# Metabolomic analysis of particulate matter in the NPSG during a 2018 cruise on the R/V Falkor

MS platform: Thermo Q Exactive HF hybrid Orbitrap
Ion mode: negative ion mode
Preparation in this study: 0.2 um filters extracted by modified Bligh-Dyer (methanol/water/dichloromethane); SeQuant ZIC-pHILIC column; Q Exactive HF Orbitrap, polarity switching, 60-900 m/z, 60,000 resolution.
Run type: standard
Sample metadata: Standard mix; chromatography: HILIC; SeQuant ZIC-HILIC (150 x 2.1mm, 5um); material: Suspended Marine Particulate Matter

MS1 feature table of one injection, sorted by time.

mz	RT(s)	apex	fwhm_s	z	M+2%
320.732	568	5.1e5	16	-	-
190.876	568	5.1e5	29	-	-
312.909	568	2.4e5	19	1	-
159.905	568	1.4e5	16	-	-
186.890	568	1.2e5	29	-	-
227.327	568	1.1e5	13	-	-
113.923	569	5.5e5	29	-	-
227.810	569	5.5e5	19	-	-
230.803	569	3.1e5	19	-	-
111.019	569	1.0e5	44	-	-
143.070	569	6.4e4	7	-	-
211.840	569	6.4e4	15	-	-
264.836	569	6.0e4	7	-	-
217.857	569	4.9e4	16	-	-
214.859	570	4.7e5	29	-	-
70.945	570	2.6e5	15	-	-
842.096	570	9.4e4	6	-	-
277.034	570	8.9e4	9	-	-
101.959	570	4.5e4	16	-	-
144.869	571	3.1e5	15	-	-
198.954	571	1.7e5	20	-	-
148.863	571	1.1e5	15	-	-
74.939	571	5.2e4	9	-	-
157.907	572	4.6e5	23	1	-
72.942	572	3.0e5	16	-	-
172.910	572	2.5e5	39	-	-
321.733	572	2.0e5	16	-	-
372.954	572	1.5e5	7	-	-
370.956	572	1.4e5	8	-	-
258.921	572	7.5e4	20	-	-
286.765	572	6.8e4	16	-	-
112.984	572	6.0e4	7	-	-
138.019	572	5.6e4	10	-	-
126.902	573	4.8e5	30	-	-
223.815	573	4.6e5	20	-	-
318.735	573	4.3e5	16	1	-
146.866	573	3.0e5	18	-	-
187.883	573	2.1e5	27	-	-
324.726	573	2.0e5	15	1	45
208.934	573	1.6e5	23	-	-
314.906	573	1.1e5	11	-	-
128.034	573	8.6e4	16	-	-
317.739	573	7.1e4	11	-	-
61.009	573	6.5e4	16	-	-
248.838	573	6.1e4	8	-	-
311.912	573	4.8e4	7	-	-
232.800	573	4.4e4	11	-	-
212.861	574	3.6e5	29	1	-
216.856	574	2.5e5	25	-	-
323.730	574	1.2e5	17	-	-
154.017	574	1.2e5	20	-	-
96.921	574	1.2e5	25	-	-
246.870	574	1.0e5	30	-	-
392.073	574	9.2e4	10	-	-
168.884	574	8.0e4	21	-	-
231.804	574	7.7e4	13	-	-
218.853	574	7.1e4	22	-	-
155.910	575	5.4e5	25	-	-
316.738	575	1.4e5	16	-	-
192.874	575	1.2e5	20	-	-
88.003	575	4.7e4	10	-	-
61.017	576	1.3e5	8	-	-
191.877	576	9.8e4	28	-	-
212.906	576	9.8e4	27	-	-
162.838	576	7.0e4	5	-	-
181.962	576	6.8e4	6	-	-
250.836	576	6.4e4	12	-	-
173.911	576	5.1e4	18	-	-
243.124	576	4.1e4	9	-	-
189.880	577	2.3e5	27	-	-
171.914	577	1.9e5	39	-	-
330.919	577	8.9e4	28	-	-
227.908	577	8.9e4	15	-	-
61.037	577	6.8e4	11	-	-
202.860	577	5.9e4	13	-	-
61.004	577	5.6e4	5	-	-
108.936	577	3.1e5	52	-	-
391.572	577	2.4e5	11	-	-
60.869	578	1.9e5	7	-	-
210.931	578	8.4e4	40	-	-
88.039	578	6.1e4	9	-	-
110.933	579	1.6e5	40	-	-
263.114	579	6.4e4	9	-	-
100.003	579	5.2e4	6	-	-
134.981	580	4.6e5	7	-	-
228.904	580	2.5e5	48	-	-
135.029	580	2.4e5	17	-	-
112.998	580	8.2e4	24	-	-
97.065	580	6.0e4	7	-	-
226.907	582	2.4e5	48	-	-
96.953	582	1.9e5	45	-	-
152.926	582	8.8e4	50	-	-
184.007	582	5.1e4	10	-	-
229.905	583	8.4e4	40	-	-
170.936	583	6.4e4	28	-	-
242.884	583	6.3e4	5	-	-
212.935	583	6.2e4	8	-	-
151.950	584	3.1e5	18	-	-
95.957	584	2.1e5	47	-	-
198.078	584	7.9e4	11	-	-
327.120	585	2.6e5	13	-	-
74.024	587	9.2e4	12	-	-
60.974	587	8.8e4	15	-	-
168.924	587	8.3e4	14	-	-
136.862	588	4.3e5	66	-	-
60.869	588	3.9e5	9	-	-
456.101	588	1.7e5	24	-	-
166.927	588	1.7e5	15	-	-
60.957	588	1.3e5	12	-	-
154.944	588	1.3e5	16	-	-
211.939	588	7.8e4	16	-	-
128.034	588	7.2e4	7	-	-
199.804	588	5.8e4	9	-	-
245.043	588	3.8e5	10	-	-
208.941	588	2.9e5	14	-	-
210.938	588	2.0e5	13	-	-
153.948	588	1.4e5	15	-	-
209.941	588	1.1e5	13	-	-
213.073	588	7.8e4	12	-	-
65.013	589	2.0e5	9	-	-
114.019	589	1.0e5	24	-	-
149.046	589	9.9e4	15	-	-
83.993	589	6.0e4	5	-	-
171.831	590	3.7e5	10	-	-
170.832	590	2.8e5	9	-	-
168.836	590	1.4e5	16	-	-
197.807	590	1.3e5	10	-	-
195.810	590	1.1e5	6	-	-
162.838	590	8.5e4	8	-	-
257.939	590	8.3e4	11	-	-
185.082	590	7.1e4	37	-	-
60.967	591	4.2e5	14	-	-
172.830	591	1.5e5	13	-	-
171.138	591	1.0e5	19	-	-
61.017	592	2.6e5	10	-	-
134.984	592	8.2e4	12	-	-
96.976	593	2.6e5	34	-	-
75.008	593	2.1e5	27	-	-
233.103	593	1.4e5	24	-	-
311.898	593	1.1e5	13	-	-
160.061	593	6.7e4	7	-	-
60.870	594	5.1e5	8	-	-
346.872	594	4.8e5	23	-	-
262.094	594	1.1e5	12	-	-
105.959	594	1.0e5	25	-	-
263.114	594	8.2e4	17	-	-
125.899	595	2.9e5	28	-	-
100.039	595	1.1e5	18	-	-
279.095	596	2.0e5	13	-	-
158.963	596	7.9e4	13	-	-
158.007	596	6.7e4	9	-	-
311.398	597	1.4e5	22	-	-
99.008	597	1.2e5	78	-	-
118.040	597	3.0e5	11	-	-
166.054	597	2.4e5	27	-	-
384.021	597	2.3e5	12	-	-
227.045	597	1.7e5	28	-	-
72.992	597	1.6e5	33	-	-
201.077	597	1.6e5	21	-	-
227.326	597	1.5e5	17	-	-
130.040	598	2.8e5	13	-	-
160.051	598	1.1e5	6	-	-
157.015	598	1.1e5	11	-	-
214.080	598	1.1e5	18	-	-
90.009	598	1.0e5	6	-	-
114.973	598	6.4e4	13	-	-
243.036	599	3.9e5	13	-	-
120.056	599	3.0e5	19	-	-
127.896	599	1.4e5	25	-	-
312.130	599	1.1e5	6	-	-
136.957	599	9.7e4	12	-	-
312.397	599	8.7e4	11	-	-
92.024	600	5.4e5	5	-	-
65.013	600	5.1e5	5	-	-
68.013	600	5.1e5	5	-	-
136.051	600	4.4e5	6	-	-
82.029	600	4.2e5	4	-	-
134.035	600	3.8e5	4	-	-
82.040	600	3.4e5	4	-	-
163.062	600	2.9e5	14	-	-
66.009	600	2.8e5	6	-	-
123.055	600	2.7e5	13	-	-
95.024	600	2.5e5	6	-	-
124.051	600	2.4e5	4	-	-
110.035	600	2.2e5	5	-	-
175.061	600	2.2e5	13	-	-
111.055	600	2.0e5	14	-	-
134.071	600	1.6e5	5	-	-
138.066	600	1.5e5	15	-	-
217.071	600	1.3e5	13	-	-
301.027	600	1.1e5	9	-	-
204.059	600	1.0e5	5	-	-
116.024	600	8.0e4	7	-	-
128.034	600	7.8e4	7	-	-
135.944	601	2.7e5	14	-	-
74.024	601	1.2e5	7	-	-
213.073	601	1.0e5	22	-	-
187.097	601	7.4e4	10	-	-
61.027	602	2.8e5	17	-	-
127.039	602	1.9e5	83	-	-
